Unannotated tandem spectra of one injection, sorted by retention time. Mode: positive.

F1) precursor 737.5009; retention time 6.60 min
strong (>30%): 737.499
medium (5-30%): 167.087 179.084 203.109 223.140 259.082 262.171 270.311 390.360 417.216 418.274 538.350 577.418 655.439

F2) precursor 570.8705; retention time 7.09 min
strong (>30%): 491.291 493.280 570.868
medium (5-30%): 81.078 114.133 177.118 253.037 330.744 375.220 377.201 488.290 492.292 525.289 568.504

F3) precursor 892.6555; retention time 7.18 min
strong (>30%): 892.659
medium (5-30%): 133.086 175.096 177.113 185.112 198.910 210.159 285.279 293.204 330.317 435.322 875.611 879.512 889.566

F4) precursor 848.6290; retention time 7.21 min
strong (>30%): 765.533 848.627
medium (5-30%): 89.060 127.142 133.087 175.096 191.041 221.119 231.175 240.243 391.758 417.313 581.843 766.537

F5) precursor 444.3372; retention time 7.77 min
strong (>30%): 115.112 117.091 173.154 175.133 233.174
medium (5-30%): 99.080 101.096 115.075 116.115 118.094 135.102 291.217 292.218 349.262

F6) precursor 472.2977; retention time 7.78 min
strong (>30%): 115.105 119.085 129.972 173.158 174.062 175.067 199.020 204.083 209.032 240.153 249.060 250.077 470.386 472.299

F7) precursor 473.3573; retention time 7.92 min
strong (>30%): 115.112 117.091 175.133 233.175
medium (5-30%): 101.095 116.114 135.102 173.153 176.136 177.143 251.185 291.218 349.257 471.362

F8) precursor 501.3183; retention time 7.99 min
strong (>30%): 115.111 117.094 173.154 183.080 209.027 501.312
medium (5-30%): 101.097 191.023 211.031 248.043 249.065 264.078 465.220 499.817

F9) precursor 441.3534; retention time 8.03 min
strong (>30%): 441.354
medium (5-30%): 141.094 143.102 175.149 178.132 187.134 201.163 217.127 221.154 361.336 362.336 403.252 425.481 439.503

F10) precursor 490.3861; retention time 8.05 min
strong (>30%): 115.113 117.091 173.153
medium (5-30%): 81.032 214.152 215.157 231.199 243.177 273.168 369.258 387.264 484.330 484.360 484.851

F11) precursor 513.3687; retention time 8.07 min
strong (>30%): 115.112 117.091 173.155 175.133 231.194 291.214 429.280 511.394
medium (5-30%): 81.030 115.076 174.154 289.236 347.279 349.255

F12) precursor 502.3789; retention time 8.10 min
strong (>30%): 115.111 117.091 173.153 175.133 233.172
medium (5-30%): 99.081 101.095 115.075 176.135 233.135 234.171 291.215 349.254 407.293

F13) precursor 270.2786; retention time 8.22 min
strong (>30%): 270.280
medium (5-30%): 149.093
weak (<5%): 268.729

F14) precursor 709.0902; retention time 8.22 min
strong (>30%): 117.092 173.154 175.134 233.174 396.422 397.423 414.428 415.434
medium (5-30%): 115.109 159.137 231.196 347.282 366.404 705.852

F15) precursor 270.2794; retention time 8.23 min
strong (>30%): 270.281
medium (5-30%): 97.062 114.061 130.125 133.967 160.984 229.058 252.278

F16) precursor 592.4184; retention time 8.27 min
strong (>30%): 99.080 157.124
medium (5-30%): 115.074 115.110 117.090 134.112 175.135 215.165 216.165 353.225 407.320 589.892 590.438 592.426

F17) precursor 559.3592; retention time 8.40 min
strong (>30%): 115.112 117.092 173.153 175.135 233.176 249.061 557.439 559.361
medium (5-30%): 174.154 231.202 247.043 251.175 291.216 407.300

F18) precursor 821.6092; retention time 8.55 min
strong (>30%): 115.112 117.091 173.154 231.195 233.174
medium (5-30%): 99.079 116.117 174.157 175.133 176.133 289.229 291.215 349.258 367.277

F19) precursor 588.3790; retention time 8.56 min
strong (>30%): 115.078 115.110 117.089 173.153 174.157 175.132 189.001 247.050 307.112 588.380
medium (5-30%): 101.095 209.027 233.175 541.273

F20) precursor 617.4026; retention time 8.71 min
strong (>30%): 115.113 117.093 173.154 193.031 209.034 231.198 233.176 617.408
medium (5-30%): 173.115 175.136 203.166 367.270 465.346 581.432

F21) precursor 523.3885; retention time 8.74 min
strong (>30%): 97.103 186.095 248.232 258.138 263.257 279.288 298.354 383.346 396.345 459.394 506.327 508.430 520.432 521.886

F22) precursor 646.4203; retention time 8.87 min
strong (>30%): 115.108 117.090 118.099 135.093 161.013 173.153 175.132 205.031 249.042 262.213 405.185 481.379 643.953 644.507

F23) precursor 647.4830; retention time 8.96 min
strong (>30%): 115.112 117.091 173.153 175.133 233.174
medium (5-30%): 99.081 101.097 115.076 174.157 176.137 231.195 234.178 291.217 349.258

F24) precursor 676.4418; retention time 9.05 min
strong (>30%): 115.109 117.091 173.152 174.155 175.134 676.447
medium (5-30%): 100.917 231.196 232.195 305.080 307.251 309.097 407.305 596.343

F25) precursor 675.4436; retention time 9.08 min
strong (>30%): 97.095 101.098 115.077 115.111 117.090 173.153 175.134 176.132 233.174 407.307 465.336 671.966 675.443
medium (5-30%): 231.190

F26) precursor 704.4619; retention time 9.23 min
strong (>30%): 700.504 700.979 701.010 704.469
medium (5-30%): 102.099 117.089 160.978 173.153 209.030 233.171 251.050 522.308 700.938 701.067

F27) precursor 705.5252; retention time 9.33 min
strong (>30%): 115.112 117.091 173.154 175.133 233.175
medium (5-30%): 101.096 115.076 174.156 176.137 231.196 234.176 291.215 349.259 407.304

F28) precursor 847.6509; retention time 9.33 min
strong (>30%): 847.643
medium (5-30%): 115.113 173.153 212.069 231.196 247.050 349.275 563.364 727.511 727.560 728.006 744.986 844.140 844.684

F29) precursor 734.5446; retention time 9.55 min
strong (>30%): 115.112 117.091 173.153 175.133 233.173
medium (5-30%): 115.075 116.114 159.139 174.157 231.193 291.216 349.262 407.301 465.351

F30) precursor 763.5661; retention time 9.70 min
strong (>30%): 115.112 117.092 173.154 175.133 233.175
medium (5-30%): 101.098 115.076 116.116 159.135 174.157 231.197 291.214 292.218 349.257

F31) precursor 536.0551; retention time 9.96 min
strong (>30%): 115.074 117.092 173.153 174.157 175.134
medium (5-30%): 81.033 115.108 191.901 230.936 233.176 243.181 264.272 506.326 533.468

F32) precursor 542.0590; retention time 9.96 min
strong (>30%): 115.111 117.091 173.154 175.134 233.173 429.280
medium (5-30%): 81.032 185.132 231.193 249.201 272.197 329.239 347.278 503.363

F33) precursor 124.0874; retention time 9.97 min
strong (>30%): 124.088
medium (5-30%): 107.005

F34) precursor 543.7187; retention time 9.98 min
strong (>30%): 115.111 117.092 173.155 175.133 231.092 234.180 251.157 307.149 348.721 359.253 371.239 445.247 480.245 535.357

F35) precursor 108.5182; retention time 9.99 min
strong (>30%): 76.934 78.002 79.019 87.005 87.947 88.005 90.002 90.947 92.947 98.013 100.015 100.037 100.130 101.013

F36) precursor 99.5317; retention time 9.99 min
strong (>30%): 79.017 80.992 84.937 88.003 89.004 91.018 91.978 97.011 97.025 98.006
medium (5-30%): 86.940 91.964

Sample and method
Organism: Homo sapiens
Instrument: maXis
Study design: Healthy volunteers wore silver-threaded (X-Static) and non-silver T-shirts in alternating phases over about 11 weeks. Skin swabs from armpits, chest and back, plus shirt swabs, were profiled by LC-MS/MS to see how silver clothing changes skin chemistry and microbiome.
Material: skin swab, armpit
Clinical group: healthy
Method: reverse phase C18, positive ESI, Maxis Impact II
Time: Week 8
Title: Lululemon clothes study
Repository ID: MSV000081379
